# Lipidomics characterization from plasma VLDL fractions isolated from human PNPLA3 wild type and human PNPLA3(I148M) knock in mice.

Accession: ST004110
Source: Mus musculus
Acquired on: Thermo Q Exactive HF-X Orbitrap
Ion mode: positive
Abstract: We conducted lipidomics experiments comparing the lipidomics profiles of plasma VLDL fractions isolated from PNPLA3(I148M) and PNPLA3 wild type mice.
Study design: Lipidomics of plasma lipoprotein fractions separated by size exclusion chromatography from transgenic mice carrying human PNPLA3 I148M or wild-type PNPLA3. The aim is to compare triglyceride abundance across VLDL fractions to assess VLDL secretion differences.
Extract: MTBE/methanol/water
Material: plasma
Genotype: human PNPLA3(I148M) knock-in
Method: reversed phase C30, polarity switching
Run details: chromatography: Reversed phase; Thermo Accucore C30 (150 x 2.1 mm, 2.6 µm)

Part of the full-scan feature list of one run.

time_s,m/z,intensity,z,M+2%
708,210.0985,9.3e4,-,-
709,496.3850,1.1e5,-,-
709,429.3187,1.1e5,-,-
709,294.2278,1.0e5,-,-
710,235.1915,1.1e5,-,-
713,508.5818,1.1e5,-,-
713,293.2087,1.1e5,-,-
713,360.3236,1.0e5,-,-
714,241.0696,1.2e5,-,-
715,309.2033,1.4e5,-,-
715,228.1456,1.2e5,-,-
715,341.2298,1.1e5,-,-
716,215.1755,1.1e5,-,-
716,223.0700,1.1e5,-,-
718,378.3211,1.3e5,-,-
718,266.1385,1.1e5,-,-
718,249.1462,9.8e4,-,-
720,237.1343,2.0e5,-,-
720,267.1930,1.2e5,-,-
720,311.2078,1.0e5,-,-
720,266.2227,1.0e5,-,-
720,392.3367,1.0e5,-,-
720,207.1493,1.0e5,-,-
720,673.5294,9.9e4,-,-
720,201.1598,1.2e5,-,-
720,295.2128,1.2e5,-,-
721,271.1878,1.0e5,-,-
722,756.5541,1.4e5,-,-
722,381.3403,1.4e5,-,-
722,419.3153,1.1e5,-,-
722,353.2297,1.1e5,-,-
722,429.3186,1.1e5,-,-
722,321.2398,9.6e4,-,-
723,730.6812,4.0e5,-,-
723,269.1607,1.4e5,-,-
723,338.2174,1.2e5,-,-
723,432.2382,1.1e5,-,-
723,271.1765,1.1e5,-,-
723,256.0869,1.0e5,-,-
723,328.2845,9.9e4,-,-
723,353.1932,9.4e4,-,-
724,731.6872,3.2e5,-,-
724,685.6805,1.3e5,-,-
724,224.1501,1.3e5,-,-
724,364.3054,1.3e5,-,-
724,231.1350,1.2e5,-,-
724,496.3852,1.2e5,-,-
724,313.1619,1.2e5,-,-
724,286.2377,9.6e4,-,-
724,373.1832,9.6e4,-,-
725,758.6775,2.7e5,-,-
725,800.7255,2.1e5,1,-
725,669.6211,2.0e5,-,-
725,270.1558,1.1e5,-,-
725,263.1867,1.0e5,-,-
726,744.7002,3.9e5,-,-
727,266.1474,1.0e5,-,-
727,295.2129,1.0e5,-,-
727,291.2723,9.7e4,-,-
727,249.1707,1.5e5,-,-
727,231.1201,1.3e5,-,-
727,293.2698,1.2e5,-,-
727,487.3607,9.3e4,-,-
728,508.5821,3.5e5,1,-
728,240.1706,1.0e5,-,-
729,294.1549,1.7e5,-,-
729,307.2490,1.3e5,-,-
729,786.7100,1.2e5,-,-
730,248.1352,1.5e5,-,-
730,250.1660,1.2e5,-,-
730,329.0291,1.1e5,-,-
730,590.5991,1.0e5,-,-
730,776.5737,9.6e4,-,-
731,252.1447,1.4e5,-,-
731,239.0802,1.1e5,-,-
732,547.3999,1.7e5,-,-
732,211.0927,1.3e5,-,-
733,452.3584,1.4e5,-,-
733,331.2088,1.1e5,-,-
734,204.1174,1.4e5,-,-
734,414.2697,1.2e5,-,-
734,724.7057,1.2e5,-,-
735,345.1883,1.2e5,-,-
735,710.6161,3.6e5,-,-
735,283.2243,1.9e5,-,-
735,231.1350,1.6e5,-,-
735,248.1240,1.5e5,-,-
735,385.2926,1.4e5,-,-
735,255.1450,1.2e5,-,-
736,288.9218,2.4e5,-,-
736,265.2386,2.0e5,-,-
736,787.7096,1.8e5,-,-
736,257.1607,1.8e5,-,-
736,202.1381,1.8e5,-,-
736,749.7250,1.2e5,-,-
736,214.1801,1.1e5,-,-
737,395.3509,4.0e5,-,-
737,269.0646,3.8e5,-,-
737,755.5567,3.0e5,-,-
737,828.5516,2.9e5,-,-
737,344.1761,2.1e5,-,-
737,241.0696,1.8e5,-,-
737,301.1619,1.6e5,-,-
737,577.5672,1.5e5,-,-
737,251.1253,1.4e5,-,-
737,214.0499,1.4e5,-,-
737,855.7415,1.4e5,-,-
737,999.2919,1.2e5,-,-
737,271.1765,1.2e5,-,-
737,313.9962,1.1e5,-,-
737,563.5338,1.0e5,-,-
738,360.3234,4.0e5,-,-
738,339.1388,3.7e5,-,-
738,556.5304,3.0e5,-,-
738,546.4887,2.9e5,-,-
738,325.1615,2.9e5,-,-
738,331.1124,2.9e5,-,-
738,381.2974,2.2e5,-,-
738,221.1759,2.0e5,-,-
738,240.1081,1.6e5,-,-
738,720.5182,1.6e5,-,-
738,311.1444,1.5e5,-,-
738,512.3012,1.5e5,-,-
739,409.3130,4.3e5,-,-
739,240.1147,4.3e5,-,-
739,283.0802,3.6e5,-,-
739,700.6363,3.6e5,-,-
739,393.4220,3.2e5,-,-
739,279.1063,3.0e5,-,-
739,758.1227,2.3e5,-,-
739,244.1404,1.9e5,-,-
739,723.7082,1.7e5,-,-
739,266.1474,1.3e5,-,-
739,283.2129,1.2e5,-,-
740,281.1220,2.7e5,-,-
740,272.1549,2.1e5,-,-
740,226.0991,2.1e5,-,-
740,323.2190,2.0e5,-,-
740,756.5589,1.9e5,-,-
740,381.1493,1.8e5,-,-
740,265.2022,1.6e5,-,-
740,225.1456,1.3e5,-,-
740,216.1457,1.2e5,-,-
740,679.6354,1.2e5,-,-
741,551.2408,2.6e5,-,-
741,224.7837,2.3e5,-,-
741,265.0907,2.3e5,-,-
741,268.1021,2.3e5,-,-
741,388.8006,2.2e5,-,-
741,223.0699,2.1e5,-,-
741,663.6402,2.0e5,-,-
741,720.6369,1.6e5,-,-
741,333.2396,1.5e5,-,-
741,266.1966,1.5e5,-,-
741,280.1761,1.5e5,-,-
741,258.1561,1.3e5,-,-
741,567.4919,1.3e5,-,-
741,240.1898,1.3e5,-,-
741,368.3159,1.2e5,-,-
741,365.1925,1.1e5,-,-
742,415.2113,2.2e5,-,-
742,375.3892,1.9e5,-,-
742,750.7229,1.8e5,-,-
742,240.1530,1.4e5,-,-
742,343.0448,1.2e5,-,-
742,224.1501,1.2e5,-,-
742,518.9608,1.2e5,-,-
742,321.2037,1.0e5,-,-
743,254.1609,1.9e5,-,-
743,309.2278,1.8e5,-,-
743,736.6342,1.7e5,-,-
743,359.1674,1.7e5,-,-
743,255.2179,1.7e5,-,-
743,227.1004,1.6e5,-,-
743,647.6454,1.4e5,-,-
743,270.1559,1.3e5,-,-
743,546.2856,1.3e5,-,-
743,309.1670,1.2e5,-,-
743,753.7196,4.2e5,1,-
743,517.2564,2.3e5,-,-
743,430.3641,2.0e5,-,-
743,313.1980,1.9e5,-,-
743,226.1298,1.8e5,-,-
743,337.2345,1.7e5,-,-
743,213.1710,1.6e5,-,-
743,1021.8516,1.2e5,-,-
743,337.1596,1.1e5,-,-
743,364.3051,1.0e5,-,-
744,814.7146,4.2e5,1,-
744,798.7201,3.6e5,1,-
744,738.5852,3.2e5,-,-
744,761.6877,2.1e5,-,-
744,346.3332,2.0e5,-,-
744,839.7927,1.9e5,-,-
744,269.1971,1.8e5,-,-
744,282.1175,1.6e5,-,-
744,409.2547,1.4e5,-,-
744,780.5105,1.4e5,-,-
744,204.1595,1.3e5,-,-
744,295.2241,1.2e5,-,-
